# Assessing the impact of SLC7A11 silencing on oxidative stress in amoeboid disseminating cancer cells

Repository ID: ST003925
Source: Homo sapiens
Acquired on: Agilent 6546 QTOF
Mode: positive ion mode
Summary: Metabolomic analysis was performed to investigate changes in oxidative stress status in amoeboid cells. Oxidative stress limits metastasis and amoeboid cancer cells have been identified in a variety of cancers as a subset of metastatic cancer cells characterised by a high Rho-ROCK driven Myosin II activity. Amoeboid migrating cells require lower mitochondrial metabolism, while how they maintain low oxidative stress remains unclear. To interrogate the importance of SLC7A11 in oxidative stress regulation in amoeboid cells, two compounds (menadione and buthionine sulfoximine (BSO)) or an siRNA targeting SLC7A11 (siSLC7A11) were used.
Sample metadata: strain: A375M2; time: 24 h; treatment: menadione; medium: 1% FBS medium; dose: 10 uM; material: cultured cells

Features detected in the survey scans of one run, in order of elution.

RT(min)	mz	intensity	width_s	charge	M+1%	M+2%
10.22	141.064	8.4e3	4	-	-	-
10.22	840.838	8.2e3	8	3	85	-
10.22	917.276	7.5e3	7	-	-	-
10.22	776.389	7.4e3	6	-	-	-
10.22	968.850	6.7e3	7	-	-	-
10.22	841.257	6.5e3	9	-	-	-
10.22	792.780	6.4e3	8	-	-	-
10.24	295.094	3.6e4	6	-	-	-
10.24	112.111	3.1e4	6	-	-	-
10.24	158.116	2.1e4	6	-	-	-
10.24	551.234	2.0e4	4	-	-	-
10.24	141.101	1.6e4	5	-	-	-
10.24	869.871	1.6e4	7	-	-	-
10.24	579.232	1.6e4	5	-	-	-
10.24	966.632	1.5e4	7	-	-	-
10.24	325.121	1.3e4	5	-	-	-
10.24	727.196	1.2e4	4	-	-	-
10.24	509.003	1.2e4	6	-	-	-
10.24	515.019	1.1e4	7	-	-	-
10.24	455.079	1.1e4	6	-	-	-
10.24	557.247	1.1e4	4	-	-	-
10.24	114.054	9.6e3	4	-	-	-
10.24	535.258	8.7e3	4	-	-	-
10.24	917.463	8.5e3	8	-	-	-
10.24	573.215	8.1e3	4	-	-	-
10.24	749.174	7.7e3	4	-	-	-
10.24	917.373	7.4e3	5	-	-	-
10.24	210.108	7.1e3	4	-	-	-
10.24	841.089	7.1e3	9	-	-	-
10.24	341.098	7.0e3	5	-	-	-
10.24	776.236	6.6e3	7	-	-	-
10.24	1121.002	6.1e3	5	-	-	-
10.24	684.966	6.1e3	5	-	-	-
10.24	309.128	5.8e3	17	-	-	-
10.26	493.036	2.2e4	7	-	-	-
10.26	668.997	9.4e3	5	-	-	-
10.26	840.924	9.2e3	8	-	-	-
10.26	202.922	8.3e3	65	-	-	-
10.26	857.266	6.3e3	6	-	-	-
10.26	690.980	6.0e3	6	-	-	-
10.26	374.914	5.8e3	31	-	-	-
10.26	477.062	5.8e3	5	-	-	-
10.26	882.274	5.8e3	4	-	-	-
10.27	223.092	9.5e3	9	-	-	-
10.27	699.400	8.8e3	6	-	-	-
10.27	126.935	8.1e3	60	-	-	-
10.27	267.118	7.7e3	7	-	-	-
10.27	132.067	7.6e3	4	-	-	-
10.27	802.432	6.6e3	5	-	-	-
10.29	180.928	1.4e4	62	-	-	-
10.29	242.914	9.8e3	30	-	-	-
10.29	566.841	8.9e3	13	-	-	-
10.29	136.930	7.9e3	32	-	-	-
10.31	102.924	3.4e4	35	-	-	-
10.31	130.085	2.1e4	7	-	-	-
10.31	428.825	1.9e4	62	-	-	-
10.31	434.841	1.2e4	21	-	-	-
10.31	456.823	8.9e3	24	-	-	-
10.31	282.890	8.8e3	21	-	-	-
10.31	371.989	6.7e3	9	-	-	-
10.31	372.868	6.5e3	7	-	-	-
10.31	326.866	6.2e3	5	-	-	-
10.32	158.080	2.0e4	7	-	-	-
10.32	412.858	1.9e4	36	-	-	-
10.32	198.939	1.6e4	72	-	-	-
10.32	269.110	1.3e4	8	-	-	-
10.32	242.031	1.2e4	10	-	-	-
10.32	218.887	1.1e4	17	-	-	-
10.32	450.806	8.8e3	24	-	-	-
10.32	140.949	8.6e3	37	-	-	-
10.32	491.295	8.4e3	4	-	-	-
10.32	304.884	7.5e3	27	-	-	-
10.32	1131.565	7.3e3	4	-	-	-
10.32	673.336	7.2e3	4	-	-	-
10.32	854.225	7.0e3	11	-	-	-
10.32	340.175	6.9e3	4	-	-	-
10.32	102.942	6.5e3	15	-	-	-
10.32	264.896	6.2e3	5	-	-	-
10.32	882.676	6.0e3	7	-	-	-
10.32	320.849	5.6e3	6	-	-	-
10.34	258.879	1.1e4	25	-	-	-
10.34	854.151	9.1e3	13	-	-	-
10.34	226.054	9.1e3	10	-	-	-
10.34	1065.540	8.9e3	10	-	-	-
10.34	453.338	8.7e3	6	-	-	-
10.34	999.314	8.0e3	10	-	-	-
10.34	919.626	7.2e3	7	-	-	-
10.34	1077.260	7.0e3	8	-	-	-
10.34	919.936	6.9e3	4	-	-	-
10.36	1065.599	2.0e4	10	-	-	-
10.36	1065.528	1.8e4	10	-	-	-
10.36	1141.563	1.1e4	12	-	-	-
10.36	999.180	1.1e4	5	-	-	-
10.36	1141.779	1.0e4	9	-	-	-
10.36	1141.852	1.0e4	9	-	-	-
10.36	1065.795	9.8e3	9	-	-	-
10.36	999.053	9.2e3	11	-	-	-
10.36	999.251	8.9e3	10	-	-	-
10.36	1065.931	8.9e3	5	-	-	-
10.36	1065.870	8.4e3	8	-	-	-
10.36	940.289	7.8e3	6	-	-	-
10.36	1141.922	7.7e3	4	-	-	-
10.36	854.301	7.2e3	8	-	-	-
10.36	374.901	7.1e3	105	-	-	-
10.36	855.658	7.0e3	12	-	-	-
10.36	1257.292	6.2e3	6	-	-	-
10.36	929.240	5.9e3	5	-	-	-
10.36	1077.194	5.9e3	6	-	-	-
10.36	1028.874	5.7e3	7	-	-	-
10.36	1077.458	5.7e3	4	-	-	-
10.36	919.701	5.7e3	5	-	-	-
10.36	943.146	5.6e3	7	-	-	-
10.37	1150.641	1.8e4	9	-	-	-
10.37	1065.591	1.7e4	9	-	-	-
10.37	1065.660	1.6e4	7	-	-	-
10.37	1065.463	1.4e4	6	-	-	-
10.37	999.122	1.4e4	7	-	-	-
10.37	1141.638	1.3e4	10	-	-	-
10.37	1141.710	1.2e4	12	-	-	-
10.37	998.998	1.1e4	9	-	-	-
10.37	998.936	1.1e4	7	-	-	-
10.37	999.065	1.1e4	10	-	-	-
10.37	947.712	9.6e3	8	-	-	-
10.37	1065.391	9.4e3	8	3	131	-
10.37	863.085	9.1e3	5	-	-	-
10.37	1154.135	8.7e3	6	-	-	-
10.37	1152.277	8.6e3	6	-	-	-
10.37	947.588	8.5e3	7	-	-	-
10.37	863.222	7.6e3	4	-	-	-
10.37	1077.387	7.3e3	4	-	-	-
10.37	940.351	6.8e3	7	-	-	-
10.37	940.529	6.6e3	8	-	-	-
10.37	1077.594	6.6e3	8	-	-	-
10.37	1164.706	6.2e3	6	-	-	-
10.37	1087.127	6.1e3	8	-	-	-
10.37	1163.219	5.8e3	4	-	-	-
10.39	460.250	3.3e4	5	-	-	-
10.39	1150.712	2.0e4	10	-	-	-
10.39	1006.812	1.9e4	8	-	-	-
10.39	1073.798	1.7e4	9	3	179	-
10.39	1150.426	1.7e4	10	-	-	-
10.39	1073.729	1.4e4	8	3	169	-
10.39	1075.394	1.3e4	10	-	-	-
10.39	1007.061	1.3e4	11	-	-	-
10.39	1085.657	1.2e4	5	-	-	-
10.39	947.821	1.1e4	6	-	-	-
10.39	947.648	1.1e4	7	-	-	-
10.39	1065.859	1.1e4	9	-	-	-
10.39	1073.667	1.0e4	8	3	211	-
10.39	1239.147	1.0e4	9	-	-	-
10.39	1074.263	9.9e3	16	1	76	-
10.39	1238.991	9.8e3	7	-	-	-
10.39	1163.141	9.8e3	11	-	-	-
10.39	1085.528	9.5e3	12	-	-	-
10.39	1150.926	9.3e3	9	-	-	-
10.39	1152.212	9.2e3	8	-	-	-
10.39	1163.206	9.1e3	7	-	-	-
10.39	1162.995	8.5e3	8	-	-	-
10.39	1006.623	8.5e3	13	-	-	-
10.39	1073.598	7.8e3	14	-	-	-
10.39	1087.061	7.7e3	8	-	-	-
10.39	1141.492	7.6e3	9	-	-	-
10.39	1152.422	7.4e3	4	-	-	-
10.39	1075.471	7.2e3	11	-	-	-
10.39	1085.467	7.2e3	7	-	-	-
10.39	1007.312	6.8e3	10	1	84	-
10.39	940.409	6.6e3	5	-	-	-
10.39	1252.530	6.2e3	5	-	-	-
10.39	1229.454	6.0e3	6	-	-	-
10.39	1162.919	5.9e3	7	-	-	-
10.39	1076.929	5.9e3	5	-	-	-
10.39	854.012	5.9e3	8	-	-	-
10.39	1153.854	5.7e3	4	2	115	-
10.39	1229.538	5.7e3	6	-	-	-
10.41	1073.932	2.8e4	7	-	-	-
10.41	1073.866	2.6e4	10	-	-	-
10.41	392.145	2.6e4	8	-	-	-
10.41	1150.498	2.2e4	8	-	-	-
10.41	1007.001	1.8e4	9	-	-	-
10.41	1006.937	1.8e4	9	-	-	-
10.41	1006.873	1.7e4	9	-	-	-
10.41	1006.748	1.7e4	9	-	-	-
10.41	1006.686	1.7e4	8	-	-	-
10.41	1074.200	1.6e4	8	-	-	-
10.41	1150.356	1.4e4	7	2	82	-
10.41	1017.938	1.1e4	10	-	-	-
10.41	947.762	1.0e4	7	-	-	-
10.41	998.872	1.0e4	9	2	61	-
10.41	1152.069	9.3e3	8	-	-	-
10.41	999.187	9.0e3	10	-	-	-
10.41	1140.631	8.4e3	7	-	-	-
10.41	1007.185	8.4e3	9	-	-	-
10.41	1238.999	8.1e3	8	-	-	-
10.41	1085.399	7.9e3	12	3	105	-
10.41	1150.280	7.7e3	10	2	206	-
10.41	1075.459	7.7e3	10	-	-	-
10.41	1008.250	7.5e3	6	-	-	-
10.41	1077.326	7.4e3	11	-	-	-
10.41	1152.288	7.3e3	7	-	-	-
10.41	1017.811	7.3e3	6	-	-	-
10.41	1239.218	7.1e3	7	-	-	-
10.41	1163.283	6.9e3	7	-	-	-
10.41	1239.234	6.8e3	10	-	-	-
10.41	1085.929	6.6e3	9	-	-	-
10.41	1017.869	6.3e3	7	-	-	-
10.41	1006.562	5.8e3	6	-	-	-
10.41	1017.993	5.7e3	5	-	-	-
10.42	362.188	2.9e4	4	2	30	-
10.42	1150.569	2.2e4	7	-	-	-
10.42	1082.403	1.3e4	13	-	-	-
10.42	1014.688	1.1e4	11	-	-	-
10.42	1085.594	9.3e3	8	-	-	-
10.42	1085.865	8.9e3	9	-	-	-
10.42	1152.135	8.3e3	11	-	-	-
10.42	1163.353	8.2e3	11	-	-	-
10.42	1152.354	7.7e3	11	-	-	-
10.42	295.112	7.7e3	7	-	-	-
10.42	1075.327	7.7e3	12	-	-	-
10.42	1159.714	7.7e3	10	-	-	-
10.42	1163.063	7.7e3	7	-	-	-
10.42	1238.765	7.1e3	6	-	-	-
10.42	1087.261	6.8e3	7	-	-	-
10.42	1075.529	6.6e3	7	1	89	-
10.42	1085.327	6.4e3	10	3	128	-
10.42	1082.450	5.8e3	7	-	-	-
10.42	1163.492	5.6e3	6	-	-	-
10.44	701.387	3.1e4	6	1	34	-
10.44	439.226	1.4e4	4	-	-	-
10.44	1159.500	1.4e4	10	-	-	-
10.44	1082.269	1.4e4	12	-	-	-
10.44	1007.123	1.3e4	11	-	-	-
10.44	1014.812	1.1e4	10	-	-	-
10.44	1239.073	1.0e4	7	-	-	-
10.44	1085.793	9.9e3	12	-	-	-
10.44	1238.842	9.8e3	8	-	-	-
10.44	1238.914	9.7e3	9	-	-	-
10.44	1159.565	9.3e3	10	-	-	-
10.44	1014.628	9.1e3	13	-	-	-
10.44	947.699	8.8e3	7	-	-	-
10.44	1014.875	8.8e3	10	-	-	-
10.44	1172.142	7.9e3	11	-	-	-
10.44	1159.359	7.6e3	16	2	138	-
10.44	1075.596	7.4e3	12	-	-	-
10.44	1014.506	7.3e3	6	2	104	-
10.44	1082.670	6.2e3	10	-	-	-
10.44	870.071	5.8e3	16	-	-	-
10.44	1159.920	5.7e3	6	-	-	-
10.46	1014.750	1.1e4	11	-	-	-
10.46	1082.467	1.0e4	11	-	-	-
10.46	1159.576	9.2e3	11	-	-	-
10.46	1014.564	9.0e3	12	-	-	-
10.46	296.157	8.6e3	5	-	-	-
10.46	1065.330	8.4e3	11	-	-	-
10.46	1159.774	7.9e3	7	-	-	-
10.46	1083.862	7.0e3	9	-	-	-
10.46	1067.330	7.0e3	4	-	-	-
10.46	1248.613	7.0e3	7	-	-	-
10.46	1094.197	7.0e3	6	-	-	-
10.46	1248.460	6.4e3	12	-	-	-
10.46	1171.852	5.9e3	6	-	-	-
10.46	976.635	5.7e3	4	-	-	-
10.47	1082.529	1.2e4	8	-	-	-
10.47	1082.064	9.0e3	13	-	-	-
10.47	1094.061	8.8e3	10	-	-	-
10.47	954.999	7.4e3	6	-	-	-
10.47	166.046	7.4e3	6	-	-	-
10.47	1080.519	7.0e3	8	-	-	-
10.47	1161.069	7.0e3	13	-	-	-
10.47	1082.001	6.9e3	9	3	268	-
10.47	1082.080	6.7e3	8	-	-	-
10.47	1014.891	6.6e3	6	-	-	-
10.47	1172.063	6.4e3	13	-	-	-
10.47	955.185	6.3e3	7	-	-	-
10.47	1248.680	6.2e3	10	-	-	-
10.47	1081.873	6.0e3	9	3	204	-
10.47	1157.565	5.7e3	12	-	-	-
10.49	1159.284	8.9e3	9	2	92	-
10.49	1014.827	7.0e3	8	-	-	-
10.49	1080.397	6.4e3	8	-	-	-
10.49	1159.297	6.2e3	7	3	166	-
10.49	980.299	5.8e3	7	-	-	-
10.49	862.938	5.6e3	15	-	-	-
10.51	195.111	1.2e4	8	-	-	-
10.51	1159.430	1.1e4	11	-	-	-
10.51	1082.134	9.9e3	13	-	-	-
10.51	196.915	9.2e3	7	-	-	-
10.51	1082.598	7.5e3	8	-	-	-
10.51	574.265	7.0e3	11	-	-	-
10.52	1157.640	7.2e3	10	-	-	-
10.52	1080.461	6.5e3	5	-	-	-
10.52	869.869	6.3e3	8	-	-	-
10.54	384.201	2.9e4	5	2	34	-
10.54	745.412	1.8e4	5	1	50	-
10.56	118.946	6.2e3	19	-	-	-
10.56	1082.206	6.1e3	10	-	-	-
10.59	655.233	1.2e4	8	1	38	-
10.59	1082.275	6.2e3	8	-	-	-
10.61	439.226	1.4e4	6	-	-	-
10.61	214.926	1.2e4	17	-	-	-
10.62	323.118	6.3e3	5	-	-	-
10.62	218.938	5.7e3	22	-	-	-
10.64	406.214	1.9e4	5	-	-	-
10.64	701.487	8.6e3	5	-	-	-
10.64	269.110	7.6e3	9	-	-	-
10.66	586.028	2.2e4	14	1	21	-
10.66	295.113	1.2e4	6	-	-	-
10.66	184.041	1.2e4	14	-	-	-
10.66	608.007	1.0e4	16	-	-	-
10.66	789.438	9.9e3	6	1	45	-
10.66	353.153	7.1e3	5	-	-	-
10.66	623.974	7.1e3	13	-	-	-
10.67	326.128	3.6e4	9	1	24	-
10.67	158.025	1.8e4	14	-	-	-
10.67	366.076	1.3e4	14	-	-	-
10.67	202.051	1.1e4	15	-	-	-
10.67	386.133	8.2e3	5	-	-	-
10.67	540.040	8.1e3	6	-	-	-
10.67	181.095	7.2e3	6	-	-	-
10.67	213.085	6.4e3	14	-	-	-
10.67	592.042	6.1e3	11	-	-	-
10.67	314.168	5.9e3	7	-	-	-
10.69	291.092	2.3e4	6	1	13	-
10.69	364.082	9.0e3	5	-	-	-
10.69	761.990	7.4e3	14	-	-	-
10.69	305.108	7.1e3	6	-	-	-
10.71	460.250	2.1e4	6	1	25	-
10.71	112.111	2.1e4	7	-	-	-
10.71	158.116	1.3e4	5	-	-	-
10.71	144.064	1.3e4	6	-	-	-
10.71	325.121	1.1e4	6	-	-	-
10.71	317.084	8.9e3	5	-	-	-
10.71	521.301	8.5e3	5	-	-	-
10.71	647.020	7.7e3	5	-	-	-
10.71	114.054	6.3e3	6	-	-	-
10.72	295.094	3.1e4	6	1	16	-
10.72	857.355	2.9e4	4	-	-	-
10.72	229.152	2.6e4	6	-	-	-
10.72	557.249	2.5e4	5	1	34	-
10.72	143.080	2.3e4	6	-	-	-
10.72	141.101	2.1e4	6	-	-	-
10.72	251.100	1.7e4	6	-	-	-
10.72	551.234	1.7e4	4	-	-	-
10.72	183.147	1.5e4	6	-	-	-
10.72	493.036	1.4e4	6	-	-	-
10.72	110.974	1.3e4	7	-	-	-
10.72	694.204	1.2e4	5	1	32	-
10.72	201.067	1.2e4	14	-	-	-
10.72	972.322	9.8e3	4	-	-	-
10.72	950.342	9.3e3	5	1	57	-
10.72	666.205	8.9e3	6	-	-	-
10.72	1113.482	8.6e3	5	-	-	-
10.72	509.003	8.5e3	5	-	-	-
10.72	141.064	8.3e3	5	-	-	-
10.72	341.099	7.5e3	6	-	-	-
10.72	672.220	7.1e3	4	-	-	-
10.72	455.079	6.8e3	6	-	-	-
10.74	596.261	1.6e4	5	-	-	-
10.74	212.035	1.6e4	11	-	-	-
10.74	113.004	1.3e4	10	-	-	-
10.74	574.279	8.6e3	5	-	-	-
10.74	428.226	8.5e3	5	-	-	-
10.74	647.012	6.7e3	6	-	-	-
10.74	165.061	6.6e3	4	-	-	-
10.76	265.102	1.3e4	13	-	-	-
10.76	360.119	8.8e3	4	-	-	-
10.76	166.046	7.1e3	19	-	-	-
10.76	315.061	5.6e3	5	-	-	-
10.77	531.215	1.4e4	5	-	-	-
10.77	370.217	1.3e4	7	-	-	-
10.77	398.074	1.1e4	5	-	-	-
10.77	461.233	6.8e3	13	-	-	-
10.77	295.149	5.6e3	19	-	-	-
10.79	323.143	6.8e3	17	-	-	-
10.81	260.183	2.5e4	5	-	-	-
10.81	410.067	2.3e4	15	1	27	-
10.81	328.111	1.4e4	14	-	-	-
10.81	197.988	1.2e4	14	-	-	-
10.81	283.149	9.1e3	15	-	-	-
10.81	128.069	8.9e3	14	-	-	-
10.81	533.303	8.1e3	4	-	-	-
10.82	450.240	8.2e3	5	-	-	-
10.82	273.083	7.0e3	4	-	-	-
10.82	249.155	6.9e3	36	-	-	-
10.84	705.208	1.6e4	22	1	41	-
10.86	655.233	9.7e3	7	-	-	-
10.86	315.092	7.6e3	4	-	-	-
10.86	992.518	5.7e3	9	-	-	-
10.87	1002.369	8.2e3	8	-	-	-
10.87	323.118	7.7e3	5	-	-	-
10.87	921.770	7.2e3	6	-	-	-
10.87	930.555	6.9e3	5	-	-	-
10.87	1002.216	5.7e3	11	-	-	-
10.89	596.261	1.4e4	4	-	-	-
10.89	493.037	1.4e4	5	-	-	-
10.89	362.128	1.1e4	6	-	-	-
10.89	209.090	1.0e4	9	-	-	-
10.89	647.017	9.0e3	5	-	-	-
10.89	509.003	8.8e3	5	-	-	-
10.89	868.653	7.7e3	9	-	-	-
10.89	930.630	7.7e3	10	-	-	-
